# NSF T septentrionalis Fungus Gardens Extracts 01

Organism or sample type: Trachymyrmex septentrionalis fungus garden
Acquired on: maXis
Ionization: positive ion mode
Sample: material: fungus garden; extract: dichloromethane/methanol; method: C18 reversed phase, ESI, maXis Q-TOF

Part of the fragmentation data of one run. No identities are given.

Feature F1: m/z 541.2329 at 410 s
285.0992(11) 303.1072(7) 383.2053(6) 413.1451(9) 479.2647(19) 480.2676(12) 482.2855(7) 495.2238(31) 496.2281(9) 541.2289(100)

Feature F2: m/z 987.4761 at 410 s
177.1220(2) 245.0810(2) 479.2624(8) 531.2034(100) 531.3380(2) 532.2036(20) 533.2001(33) 534.2142(7) 535.1947(6) 643.1076(3)

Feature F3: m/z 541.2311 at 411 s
285.0997(23) 303.1090(12) 353.1761(11) 365.1387(15) 385.1933(12) 413.1439(15) 479.2654(63) 480.2623(42) 495.2256(49) 541.2286(100)

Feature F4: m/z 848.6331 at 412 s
196.1202(6) 233.1731(4) 316.1727(6) 356.0876(4) 371.0422(5) 556.2742(4) 620.1828(4) 808.0034(100) 809.0017(18) 810.0090(8)

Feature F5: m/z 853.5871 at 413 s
372.0341(2) 485.1342(2) 600.5090(4) 600.9356(3) 652.3583(2) 693.3403(3) 793.0451(3) 808.0014(38) 808.9975(13) 853.5831(100)

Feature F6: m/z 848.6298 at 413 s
292.1474(6) 385.9500(5) 391.2058(7) 555.5306(8) 751.3429(6) 775.2430(6) 807.9950(100) 808.9977(42) 810.0159(7) 820.9396(6)

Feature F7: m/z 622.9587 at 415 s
242.1704(19) 321.1838(29) 321.2246(19) 322.2079(20) 322.9770(100) 323.9814(45) 324.9608(25) 456.3338(17) 461.2560(18) 485.0514(18)

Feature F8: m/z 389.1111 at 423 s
223.0738(28) 225.0423(100) 227.0219(26) 228.0215(19) 228.1781(19) 261.0722(26) 281.0497(34) 299.0609(58) 301.0747(20) 331.1730(20)

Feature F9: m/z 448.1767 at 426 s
247.2067(19) 260.7952(13) 321.1405(12) 335.1892(23) 353.1981(28) 357.1735(17) 374.2604(16) 404.1825(100) 409.2917(11) 448.1790(11)

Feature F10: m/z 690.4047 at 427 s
211.1317(33) 217.1089(32) 229.1432(23) 255.1572(55) 345.1546(20) 401.2180(62) 445.2463(45) 446.2455(23) 673.3826(100) 674.3829(30)

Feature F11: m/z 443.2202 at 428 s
184.0436(22) 198.0523(16) 203.1527(15) 210.0564(98) 228.0667(80) 319.2081(17) 381.0016(13) 382.2013(100) 383.2027(42) 414.3197(25)

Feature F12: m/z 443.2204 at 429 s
184.0422(22) 185.0522(20) 210.0547(100) 227.0712(22) 228.0694(40) 254.1772(20) 265.2518(27) 284.0767(22) 382.2051(71) 414.3206(34)

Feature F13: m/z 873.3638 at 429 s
404.1853(34) 405.1901(11) 406.1934(3) 448.1765(100) 449.1780(18) 450.1753(3)

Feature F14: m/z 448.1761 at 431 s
179.0172(4) 232.0470(3) 238.1749(2) 287.1974(3) 357.1705(4) 363.0728(4) 404.1864(67) 405.1881(23) 406.1837(6) 448.1762(100)

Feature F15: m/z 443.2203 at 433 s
184.0435(46) 210.0588(74) 228.0667(70) 256.0721(15) 272.0583(92) 273.0641(20) 274.0586(14) 279.2345(17) 382.2003(100) 383.2131(25)

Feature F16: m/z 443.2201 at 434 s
175.1123(19) 184.0418(27) 210.0572(65) 228.0689(31) 272.0582(100) 273.0611(25) 382.2033(61) 383.2052(30) 391.2950(17) 441.2603(21)

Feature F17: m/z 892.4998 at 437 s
448.1765(22) 449.1775(4) 450.1885(2) 467.3124(100) 468.3151(28) 469.3192(4)

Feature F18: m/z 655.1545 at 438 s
200.1234(8) 290.2134(6) 295.2036(9) 325.2211(8) 326.2198(7) 354.9457(100) 355.9584(12) 356.9407(16) 372.0779(6) 639.3551(7)

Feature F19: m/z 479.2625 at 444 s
183.0846(15) 189.0526(73) 205.0298(23) 317.1557(30) 318.1638(19) 350.1505(100) 351.1526(24) 367.1361(54) 371.2181(28) 479.2642(62)

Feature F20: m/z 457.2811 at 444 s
165.0339(3) 179.0525(17) 183.0465(5) 203.1407(3) 277.1620(84) 278.1654(21) 279.1560(8) 295.1715(100) 296.1751(18) 297.1705(4)

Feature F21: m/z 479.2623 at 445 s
184.0915(13) 189.0523(100) 205.0288(18) 206.0386(15) 317.1522(29) 318.1591(39) 319.1670(13) 350.1530(97) 367.1386(57) 479.2635(43)

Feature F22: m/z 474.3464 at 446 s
179.0552(7) 183.0496(7) 189.0576(6) 243.1128(5) 257.1180(5) 277.1622(71) 278.1641(19) 279.1640(5) 295.1718(100) 296.1783(22)

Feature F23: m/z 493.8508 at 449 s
184.0749(42) 188.1496(27) 226.0535(30) 239.1412(53) 331.6924(32) 339.7004(36) 341.2216(27) 389.2525(48) 400.1221(44) 447.2955(100)

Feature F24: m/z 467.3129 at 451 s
199.0995(3) 218.1143(5) 278.1682(4) 280.1291(3) 291.2048(4) 296.1766(3) 303.1768(3) 353.3018(4) 393.2651(3) 467.3113(100)

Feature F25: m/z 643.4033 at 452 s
309.2794(5) 325.2163(6) 341.1773(44) 342.1828(4) 343.2182(5) 359.1888(100) 360.1937(17) 377.1996(63) 378.2022(13) 643.4037(4)

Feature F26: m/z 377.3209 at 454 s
190.0485(12) 209.1324(21) 235.1506(24) 294.1442(18) 295.1508(31) 341.1774(100) 342.1799(12) 359.1928(70) 360.2005(18) 377.3224(67)

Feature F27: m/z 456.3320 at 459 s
179.1035(53) 200.0869(38) 215.1404(40) 216.1439(23) 370.2889(31) 378.2922(29) 396.3022(52) 428.3367(100) 429.3382(26) 456.3366(50)

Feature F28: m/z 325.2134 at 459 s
179.1426(20) 180.1053(17) 187.2213(14) 189.1596(13) 214.0112(13) 295.0884(14) 297.2201(10) 317.1397(23) 320.1707(8) 325.2113(100)

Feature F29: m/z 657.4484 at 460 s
263.2367(2) 325.2137(100) 326.2185(22) 355.1541(2) 355.2236(11) 357.1520(7) 358.1521(2) 373.1632(4) 375.1616(24) 376.1644(2)

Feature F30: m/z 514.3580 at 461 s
341.0758(6) 371.2169(46) 372.2177(8) 389.2496(37) 390.2406(6) 447.3008(24) 449.2874(6) 505.3318(13) 511.2995(100) 512.3058(40)

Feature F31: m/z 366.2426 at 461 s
198.9585(5) 237.1619(4) 259.2442(4) 284.2942(4) 300.2991(5) 325.2186(15) 326.2156(8) 327.2279(5) 336.2096(4) 366.2445(100)

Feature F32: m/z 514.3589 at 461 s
331.2054(34) 337.1959(15) 371.2164(27) 372.2231(15) 389.2485(33) 447.2950(42) 448.2954(14) 505.3266(21) 511.3011(100) 512.3073(39)

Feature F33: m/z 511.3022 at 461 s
325.2115(25) 353.2098(33) 371.2222(63) 372.2198(12) 389.2517(43) 447.2843(15) 505.3366(10) 508.2820(46) 509.2802(27) 511.3035(100)

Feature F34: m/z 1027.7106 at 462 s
233.1815(3) 274.0586(2) 459.0076(2) 482.1162(2) 507.2770(4) 601.3697(2) 643.2984(2) 724.3731(2) 819.9641(2) 1027.7085(100)

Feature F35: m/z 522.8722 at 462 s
197.1132(18) 233.1734(20) 313.1977(29) 331.2059(31) 371.2435(34) 389.2463(41) 447.2939(100) 449.2975(18) 487.3206(21) 505.3419(33)

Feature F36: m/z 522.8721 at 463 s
189.1588(28) 233.1752(47) 336.2014(29) 339.7090(28) 387.2416(70) 389.2516(100) 390.2616(38) 447.3025(44) 505.3386(63) 520.3373(28)

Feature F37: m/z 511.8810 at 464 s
233.1723(34) 255.1531(21) 331.2048(29) 369.3356(20) 371.2279(42) 372.2316(21) 389.2504(100) 390.2517(28) 447.2966(77) 505.3332(17)

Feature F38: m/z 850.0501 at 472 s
539.2310(7) 563.9634(6) 575.4898(18) 635.3040(6) 782.7833(8) 807.9999(100) 808.1394(6) 809.0163(28) 822.6856(6) 846.4651(8)

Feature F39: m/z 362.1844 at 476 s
248.1119(35) 257.1231(24) 265.2045(31) 285.0993(76) 298.1414(41) 303.1073(59) 304.1186(28) 312.1455(57) 331.0668(34) 362.1862(100)

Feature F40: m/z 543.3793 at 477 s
313.2008(43) 314.2014(18) 331.2107(32) 371.2490(18) 389.2508(100) 429.2834(19) 447.2906(87) 448.2997(17) 505.3277(94) 506.3358(43)

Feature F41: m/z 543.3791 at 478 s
233.1756(17) 256.1576(18) 329.1921(23) 331.2087(39) 389.2512(88) 390.2543(25) 445.2731(20) 447.2899(100) 487.3250(19) 505.3335(65)

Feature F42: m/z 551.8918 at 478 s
313.1964(40) 331.2071(23) 340.3204(45) 389.2510(37) 445.2764(21) 447.2930(100) 448.2975(38) 505.3316(40) 506.3471(21) 550.2626(16)

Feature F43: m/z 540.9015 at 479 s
313.2009(43) 331.2079(34) 389.2477(72) 429.2776(39) 447.2910(100) 481.2883(57) 482.2969(29) 503.3198(40) 505.3300(50) 505.3558(30)

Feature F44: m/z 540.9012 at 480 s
313.2012(13) 331.2120(16) 389.2496(25) 447.2922(34) 448.2894(12) 481.2920(100) 482.2939(43) 505.3469(27) 506.3382(11) 538.3635(11)

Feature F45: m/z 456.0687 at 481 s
179.9941(25) 181.0011(12) 191.9917(14) 207.0032(85) 255.0955(31) 272.0569(30) 289.0828(100) 290.0860(31) 291.0800(11) 315.2310(24)

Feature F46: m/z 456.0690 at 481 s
179.9931(16) 191.9946(13) 207.0031(68) 208.0089(7) 255.0909(19) 257.1042(8) 272.0542(19) 289.0834(100) 290.0861(23) 315.2290(14)

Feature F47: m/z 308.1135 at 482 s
166.9894(25) 167.9961(61) 168.9980(14) 206.0110(7) 209.1516(8) 226.2143(8) 239.0990(7) 253.1207(9) 257.0204(7) 308.1142(100)

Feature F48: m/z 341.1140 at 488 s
165.9781(2) 175.1340(3) 226.0570(17) 227.0601(5) 241.1957(15) 242.2010(3) 259.0349(100) 260.0385(10) 261.0289(7) 337.1929(3)

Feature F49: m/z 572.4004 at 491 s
331.2063(44) 369.3542(47) 371.2354(21) 389.2497(78) 390.2537(24) 447.2915(100) 448.2928(22) 505.3396(60) 563.3741(27) 570.4608(20)

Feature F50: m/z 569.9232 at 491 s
233.1726(16) 368.3530(100) 369.3552(20) 371.2426(17) 389.2514(51) 447.2894(40) 448.2998(25) 505.3357(43) 506.3405(17) 563.3728(27)

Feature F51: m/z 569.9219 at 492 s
313.1994(16) 331.2046(13) 368.3500(100) 369.3576(39) 389.2524(44) 447.2907(39) 505.3345(27) 545.3675(12) 563.3754(15) 567.3907(12)

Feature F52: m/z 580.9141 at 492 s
255.1566(16) 313.1964(35) 331.1991(21) 371.2379(25) 389.2529(63) 390.2584(27) 447.2911(100) 505.3315(63) 563.3798(23) 564.3863(21)

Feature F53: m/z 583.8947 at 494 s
284.1138(4) 331.2117(6) 389.2498(10) 447.2939(17) 448.2954(4) 448.3203(4) 505.3335(3) 506.3290(5) 563.3778(5) 583.8931(100)

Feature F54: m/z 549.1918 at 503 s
167.9930(41) 169.0034(15) 184.0400(49) 224.0165(20) 228.0667(100) 229.0818(17) 377.0451(76) 378.0529(22) 395.0507(82) 396.0583(26)

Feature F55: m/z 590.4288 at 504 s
233.1765(34) 280.1545(34) 293.2095(17) 368.2760(19) 470.3421(16) 530.3444(100) 531.3448(52) 587.4140(53) 588.3567(24) 588.4301(17)

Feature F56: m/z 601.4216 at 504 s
313.2020(38) 331.2083(29) 389.2502(94) 429.2835(27) 447.2919(100) 448.2973(35) 503.3184(29) 505.3360(79) 506.3349(30) 563.3792(71)

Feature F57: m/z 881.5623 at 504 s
279.1769(100) 280.1819(28) 283.0176(7) 452.1755(6) 463.2617(5) 464.2685(6) 571.1747(6) 572.1649(5) 877.5817(8) 878.5809(10)

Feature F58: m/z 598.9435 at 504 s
233.1752(43) 300.0492(27) 313.1999(30) 331.2101(36) 371.2354(33) 389.2534(100) 425.3177(19) 447.2902(96) 505.3380(37) 563.3727(31)

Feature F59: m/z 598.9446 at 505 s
233.1728(27) 313.1947(34) 331.2102(38) 389.2511(100) 445.2804(29) 447.2961(72) 505.3327(91) 506.3361(23) 545.3608(23) 563.3832(45)

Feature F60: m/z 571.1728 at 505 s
188.1449(6) 285.2757(6) 331.2162(6) 377.0375(7) 399.0256(20) 404.1910(25) 405.1929(7) 406.2142(6) 569.5250(19) 571.1733(100)
